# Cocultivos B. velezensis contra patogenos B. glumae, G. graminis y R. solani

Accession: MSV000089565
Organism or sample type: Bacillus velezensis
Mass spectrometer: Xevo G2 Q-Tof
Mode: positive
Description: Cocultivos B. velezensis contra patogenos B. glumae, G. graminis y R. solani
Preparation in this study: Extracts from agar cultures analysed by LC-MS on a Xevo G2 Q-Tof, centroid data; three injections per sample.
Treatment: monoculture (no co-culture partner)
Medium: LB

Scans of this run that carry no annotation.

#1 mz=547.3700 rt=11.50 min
```
{298.3551, 0.023}
{345.2083, 0.118}
{361.2056, 0.033}
{403.2518, 0.396}
{404.2567, 0.077}
{547.3685, 1.000}
```

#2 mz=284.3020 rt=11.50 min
```
{70.0687, 0.011}
{72.0475, 0.066}
{88.0787, 0.010}
{100.0798, 0.039}
{102.0948, 0.070}
{114.0934, 0.013}
{116.1114, 0.106}
{130.1261, 0.054}
{144.1411, 0.014}
{284.3002, 1.000}
```

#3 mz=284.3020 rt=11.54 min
```
{72.0479, 0.061}
{88.0781, 0.060}
{100.0783, 0.065}
{102.0950, 0.103}
{106.0920, 0.034}
{116.1128, 0.116}
{130.1269, 0.035}
{144.1448, 0.025}
{270.2803, 0.025}
{284.3002, 1.000}
```

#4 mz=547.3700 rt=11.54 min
```
{345.2096, 0.120}
{346.2159, 0.016}
{361.1994, 0.029}
{403.2514, 0.398}
{404.2530, 0.060}
{547.3694, 1.000}
```

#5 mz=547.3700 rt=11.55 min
```
{298.3504, 0.019}
{303.1593, 0.019}
{345.2072, 0.112}
{346.2098, 0.028}
{361.2026, 0.044}
{403.2513, 0.380}
{404.2542, 0.072}
{547.3693, 1.000}
```

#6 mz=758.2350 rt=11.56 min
```
{147.0693, 0.344}
{149.0485, 0.153}
{207.0375, 0.131}
{221.0893, 0.244}
{267.0050, 0.098}
{281.0565, 1.000}
{282.0576, 0.187}
{326.9734, 0.177}
{341.0235, 0.467}
{342.0236, 0.107}
```

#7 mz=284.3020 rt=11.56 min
```
{69.0741, 0.057}
{70.0697, 0.101}
{72.0468, 0.112}
{102.0979, 0.058}
{106.0889, 0.119}
{116.1107, 0.171}
{137.9764, 0.049}
{138.9555, 0.052}
{270.2869, 0.050}
{284.3004, 1.000}
```

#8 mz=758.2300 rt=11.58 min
```
{147.0692, 0.336}
{149.0495, 0.159}
{207.0368, 0.156}
{221.0889, 0.267}
{267.0055, 0.099}
{281.0565, 1.000}
{282.0574, 0.166}
{326.9725, 0.208}
{341.0233, 0.434}
{342.0231, 0.097}
```

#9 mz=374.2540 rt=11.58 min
```
{91.0570, 0.529}
{105.0730, 0.065}
{119.0887, 0.355}
{133.1035, 0.149}
{135.0838, 0.109}
{137.0993, 0.363}
{149.1348, 0.102}
{161.0994, 0.103}
{177.1316, 1.000}
{178.1349, 0.113}
```

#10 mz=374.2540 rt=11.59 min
```
{91.0574, 0.469}
{105.0724, 0.086}
{119.0881, 0.271}
{133.1040, 0.093}
{135.0849, 0.073}
{137.0993, 0.266}
{149.1354, 0.108}
{161.0994, 0.066}
{177.1315, 1.000}
{178.1346, 0.112}
```

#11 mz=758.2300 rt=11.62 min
```
{147.0690, 0.316}
{149.0490, 0.146}
{207.0352, 0.141}
{221.0887, 0.257}
{267.0034, 0.096}
{281.0557, 1.000}
{282.0559, 0.178}
{326.9713, 0.217}
{341.0235, 0.438}
{342.0230, 0.103}
```

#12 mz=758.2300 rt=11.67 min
```
{147.0695, 0.355}
{149.0482, 0.179}
{207.0359, 0.136}
{221.0887, 0.275}
{267.0045, 0.111}
{281.0564, 1.000}
{282.0575, 0.180}
{326.9718, 0.219}
{341.0234, 0.483}
{342.0247, 0.105}
```

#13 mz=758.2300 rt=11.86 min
```
{147.0692, 0.331}
{149.0489, 0.192}
{207.0373, 0.155}
{221.0889, 0.285}
{267.0044, 0.122}
{281.0563, 1.000}
{282.0571, 0.213}
{326.9723, 0.238}
{341.0235, 0.484}
{342.0236, 0.123}
```

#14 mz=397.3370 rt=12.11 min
```
{73.0518, 0.067}
{77.0370, 0.139}
{95.0846, 0.158}
{153.0684, 0.121}
{213.1589, 0.132}
{264.2829, 0.097}
{323.3165, 0.074}
{341.0213, 0.085}
{354.2698, 0.064}
{397.3389, 1.000}
```

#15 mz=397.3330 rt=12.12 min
```
{73.0478, 0.098}
{81.0757, 0.084}
{93.0685, 0.152}
{109.1071, 0.101}
{149.0306, 0.139}
{181.1143, 0.131}
{184.0769, 0.082}
{370.2274, 0.094}
{379.3296, 0.167}
{397.3338, 1.000}
```

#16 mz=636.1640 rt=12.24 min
```
{150.0942, 0.011}
{289.0706, 0.020}
{310.3116, 0.025}
{594.7558, 0.014}
{598.4008, 0.016}
{636.1572, 1.000}
```

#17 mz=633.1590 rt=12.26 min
```
{633.1576, 1.000}
{633.4369, 0.008}
{633.5053, 0.008}
```

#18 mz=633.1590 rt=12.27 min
```
{633.1592, 1.000}
{633.2416, 0.006}
{633.4510, 0.008}
```

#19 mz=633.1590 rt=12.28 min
```
{93.0723, 0.007}
{121.0949, 0.008}
{236.1287, 0.006}
{315.2726, 0.009}
{376.0648, 0.007}
{406.1298, 0.007}
{563.7579, 0.006}
{572.3273, 0.010}
{586.9919, 0.005}
{633.1598, 1.000}
```

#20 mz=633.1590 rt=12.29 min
```
{95.0897, 0.020}
{97.1031, 0.020}
{109.0687, 0.021}
{135.1199, 0.018}
{203.0804, 0.018}
{246.0584, 0.020}
{376.0595, 0.018}
{461.3393, 0.018}
{621.3347, 0.018}
{633.1589, 1.000}
```

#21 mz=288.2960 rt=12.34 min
```
{70.0679, 0.530}
{88.0779, 1.000}
{102.0932, 0.139}
{106.0900, 0.895}
{203.0012, 0.141}
{248.9831, 0.119}
{250.9770, 0.130}
{251.9785, 0.099}
{270.2862, 0.150}
{288.2957, 0.622}
```

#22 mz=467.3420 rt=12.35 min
```
{133.1089, 0.008}
{172.1225, 0.009}
{177.0437, 0.006}
{265.1873, 0.007}
{307.2309, 0.006}
{323.2224, 0.164}
{324.2284, 0.030}
{349.8347, 0.006}
{385.1806, 0.010}
{467.3420, 1.000}
```

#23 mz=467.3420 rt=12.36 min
```
{212.2369, 0.006}
{234.0497, 0.005}
{272.2971, 0.006}
{279.1293, 0.009}
{323.2248, 0.133}
{324.2314, 0.013}
{325.2372, 0.009}
{467.3413, 1.000}
```

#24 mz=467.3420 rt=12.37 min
```
{159.0272, 0.005}
{178.1218, 0.005}
{280.8911, 0.006}
{314.2374, 0.007}
{323.2242, 0.160}
{324.2235, 0.039}
{398.3585, 0.006}
{467.3410, 1.000}
```

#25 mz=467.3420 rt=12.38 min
```
{244.2440, 0.005}
{323.2219, 0.141}
{324.2269, 0.014}
{467.3411, 1.000}
```

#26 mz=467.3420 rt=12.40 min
```
{149.0253, 0.017}
{213.0767, 0.010}
{265.1810, 0.008}
{309.9822, 0.008}
{323.2252, 0.155}
{324.2283, 0.023}
{467.3411, 1.000}
```

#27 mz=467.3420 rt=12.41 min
```
{225.0878, 0.006}
{273.0267, 0.007}
{286.0319, 0.012}
{309.0070, 0.007}
{319.9913, 0.006}
{323.2239, 0.178}
{324.2278, 0.041}
{337.0125, 0.007}
{366.0416, 0.007}
{467.3403, 1.000}
```

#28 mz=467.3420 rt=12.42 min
```
{149.0257, 0.013}
{172.1156, 0.007}
{319.9966, 0.010}
{321.9883, 0.008}
{323.2241, 0.151}
{323.2874, 0.009}
{324.2274, 0.029}
{325.2324, 0.012}
{385.1869, 0.009}
{467.3398, 1.000}
```

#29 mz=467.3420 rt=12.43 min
```
{172.1219, 0.012}
{213.0901, 0.012}
{230.2440, 0.018}
{265.1753, 0.012}
{283.1934, 0.010}
{317.0779, 0.011}
{323.2232, 0.164}
{324.2248, 0.034}
{347.0516, 0.011}
{467.3389, 1.000}
```

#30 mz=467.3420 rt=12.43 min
```
{116.0534, 0.015}
{149.0258, 0.020}
{150.0331, 0.010}
{265.1803, 0.013}
{283.1884, 0.015}
{323.2243, 0.132}
{324.2256, 0.030}
{338.0265, 0.014}
{366.0489, 0.033}
{467.3407, 1.000}
```

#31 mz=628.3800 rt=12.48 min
```
{134.0632, 0.273}
{136.0426, 0.528}
{137.0470, 0.032}
{248.1693, 0.047}
{404.1297, 1.000}
{405.1339, 0.213}
{516.2556, 0.633}
{517.2582, 0.158}
{628.3817, 0.505}
```

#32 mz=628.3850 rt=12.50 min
```
{134.0632, 0.278}
{136.0423, 0.546}
{137.0462, 0.048}
{248.1687, 0.050}
{404.1288, 1.000}
{405.1308, 0.218}
{516.2561, 0.573}
{517.2593, 0.153}
{628.3817, 0.491}
```

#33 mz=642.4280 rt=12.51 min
```
{121.0162, 0.008}
{642.4292, 1.000}
```

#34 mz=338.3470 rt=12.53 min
```
{83.0887, 0.039}
{88.0784, 0.130}
{95.0880, 0.032}
{102.0938, 0.076}
{116.1093, 0.036}
{256.2679, 1.000}
{257.2717, 0.186}
```

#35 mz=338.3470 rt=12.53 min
```
{88.0786, 0.125}
{102.0938, 0.093}
{116.1098, 0.035}
{256.2680, 1.000}
{257.2712, 0.168}
```

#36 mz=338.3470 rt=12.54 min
```
{83.0885, 0.037}
{88.0788, 0.148}
{102.0936, 0.129}
{116.1098, 0.034}
{256.2680, 1.000}
{257.2716, 0.173}
```

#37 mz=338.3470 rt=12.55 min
```
{83.0884, 0.036}
{88.0790, 0.152}
{102.0940, 0.109}
{256.2684, 1.000}
{257.2711, 0.172}
```

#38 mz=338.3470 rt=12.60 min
```
{83.0875, 0.056}
{88.0784, 0.192}
{93.0739, 0.049}
{95.0881, 0.079}
{97.1038, 0.061}
{102.0954, 0.092}
{107.0872, 0.063}
{116.1113, 0.046}
{256.2669, 1.000}
{257.2708, 0.133}
```

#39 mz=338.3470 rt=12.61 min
```
{81.0725, 0.072}
{83.0886, 0.073}
{88.0785, 0.109}
{93.0737, 0.079}
{95.0888, 0.072}
{97.1035, 0.071}
{102.0930, 0.131}
{107.0901, 0.073}
{256.2687, 1.000}
{257.2740, 0.265}
```

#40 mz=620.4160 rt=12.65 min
```
{463.2498, 0.008}
{468.0291, 0.010}
{494.0475, 0.009}
{509.0667, 0.013}
{620.4163, 1.000}
```

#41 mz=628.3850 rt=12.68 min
```
{134.0632, 0.287}
{136.0426, 0.554}
{248.1698, 0.041}
{404.1294, 1.000}
{405.1328, 0.219}
{516.2563, 0.568}
{517.2584, 0.185}
{628.3826, 0.470}
```

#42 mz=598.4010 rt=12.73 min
```
{139.0757, 0.011}
{343.1965, 0.011}
{598.4037, 1.000}
```

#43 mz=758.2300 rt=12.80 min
```
{147.0693, 0.365}
{149.0488, 0.177}
{207.0367, 0.187}
{221.0888, 0.315}
{267.0052, 0.123}
{281.0566, 1.000}
{282.0572, 0.201}
{326.9722, 0.258}
{341.0237, 0.511}
{342.0245, 0.119}
```

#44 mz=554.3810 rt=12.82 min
```
{81.0703, 0.007}
{95.0902, 0.007}
{217.0982, 0.016}
{287.1508, 0.005}
{430.0855, 0.005}
{454.4592, 0.006}
{463.2653, 0.005}
{470.0375, 0.009}
{554.3776, 1.000}
```

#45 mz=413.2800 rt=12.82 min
```
{73.0492, 0.228}
{88.0237, 0.154}
{171.0120, 0.216}
{172.1180, 0.150}
{189.0191, 1.000}
{202.2256, 0.143}
{301.1501, 0.706}
{302.1522, 0.141}
{326.9698, 0.396}
{413.2780, 0.272}
```

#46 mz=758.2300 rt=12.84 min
```
{147.0690, 0.406}
{149.0490, 0.207}
{207.0367, 0.202}
{221.0894, 0.332}
{267.0045, 0.139}
{281.0564, 1.000}
{282.0572, 0.243}
{326.9721, 0.258}
{341.0238, 0.521}
{342.0240, 0.136}
```

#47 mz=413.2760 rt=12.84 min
```
{73.0494, 0.646}
{116.0557, 0.739}
{171.0107, 0.341}
{189.0233, 1.000}
{251.9721, 0.300}
{267.0086, 0.439}
{268.0062, 0.484}
{301.1498, 0.398}
{326.9679, 0.691}
{413.2781, 0.336}
```

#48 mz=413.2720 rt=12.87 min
```
{116.0602, 0.136}
{151.0289, 0.179}
{222.9410, 0.242}
{244.2624, 0.131}
{252.9570, 0.130}
{301.1405, 0.281}
{326.9727, 1.000}
{327.0080, 0.128}
{393.1617, 0.116}
{413.2716, 0.126}
```

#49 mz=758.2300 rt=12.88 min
```
{147.0691, 0.398}
{149.0490, 0.201}
{207.0371, 0.186}
{221.0892, 0.337}
{267.0052, 0.142}
{281.0567, 1.000}
{282.0570, 0.242}
{326.9720, 0.292}
{341.0235, 0.542}
{342.0242, 0.137}
```

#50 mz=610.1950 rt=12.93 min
```
{73.0495, 0.237}
{147.0688, 0.360}
{149.0494, 0.168}
{221.0889, 0.535}
{267.0045, 1.000}
{268.0048, 0.197}
{268.9890, 0.296}
{281.0565, 0.661}
{355.0759, 0.357}
{400.9906, 0.310}
```

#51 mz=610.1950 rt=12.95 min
```
{73.0498, 0.252}
{147.0691, 0.356}
{149.0487, 0.179}
{221.0893, 0.555}
{267.0043, 1.000}
{268.0049, 0.209}
{268.9893, 0.326}
{281.0562, 0.667}
{355.0755, 0.359}
{400.9911, 0.329}
```

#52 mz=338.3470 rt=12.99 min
```
{69.0727, 0.607}
{79.0572, 0.618}
{81.0728, 0.683}
{83.0882, 1.000}
{93.0728, 0.964}
{95.0883, 0.967}
{97.0676, 0.447}
{97.1040, 0.790}
{107.0885, 0.568}
{121.1043, 0.418}
```

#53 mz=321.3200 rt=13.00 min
```
{67.0572, 0.245}
{69.0725, 0.319}
{79.0575, 0.267}
{81.0727, 0.597}
{83.0891, 0.388}
{95.0887, 0.515}
{109.1058, 0.262}
{248.9908, 1.000}
{265.0245, 0.704}
{281.0561, 0.353}
```

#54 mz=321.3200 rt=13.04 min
```
{67.0570, 0.148}
{81.0725, 0.298}
{95.0889, 0.286}
{205.0200, 0.199}
{207.0354, 0.203}
{248.9932, 1.000}
{249.9947, 0.238}
{250.9902, 0.131}
{265.0251, 0.704}
{281.0586, 0.485}
```

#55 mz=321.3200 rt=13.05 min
```
{79.0569, 0.136}
{81.0717, 0.179}
{95.0877, 0.214}
{109.1050, 0.131}
{205.0219, 0.154}
{248.9926, 1.000}
{249.9940, 0.180}
{250.9803, 0.234}
{265.0238, 0.820}
{281.0563, 0.462}
```

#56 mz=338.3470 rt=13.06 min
```
{69.0724, 0.587}
{79.0569, 0.483}
{81.0726, 0.796}
{83.0885, 1.000}
{93.0728, 0.941}
{95.0888, 0.837}
{97.0679, 0.439}
{97.1044, 0.737}
{107.0880, 0.614}
{121.1039, 0.469}
```

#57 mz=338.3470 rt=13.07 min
```
{69.0728, 0.670}
{79.0564, 0.516}
{81.0732, 0.803}
{83.0886, 1.000}
{93.0727, 0.995}
{95.0882, 0.791}
{97.1038, 0.839}
{107.0885, 0.609}
{109.1034, 0.437}
{121.1044, 0.538}
```

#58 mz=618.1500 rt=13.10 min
```
{617.1470, 1.000}
{617.2147, 0.009}
{618.1467, 0.647}
```

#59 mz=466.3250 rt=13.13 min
```
{155.0677, 0.265}
{174.0013, 0.361}
{183.0966, 0.234}
{224.0537, 1.000}
{257.1380, 0.350}
{258.0390, 0.929}
{258.0873, 0.278}
{259.0466, 0.188}
{260.0278, 0.211}
{321.2966, 0.251}
```

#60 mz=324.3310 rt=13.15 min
```
{86.0996, 0.543}
{87.1020, 0.024}
{140.1102, 0.018}
{142.1261, 0.019}
{156.1422, 0.027}
{250.9859, 0.034}
{324.3317, 1.000}
```
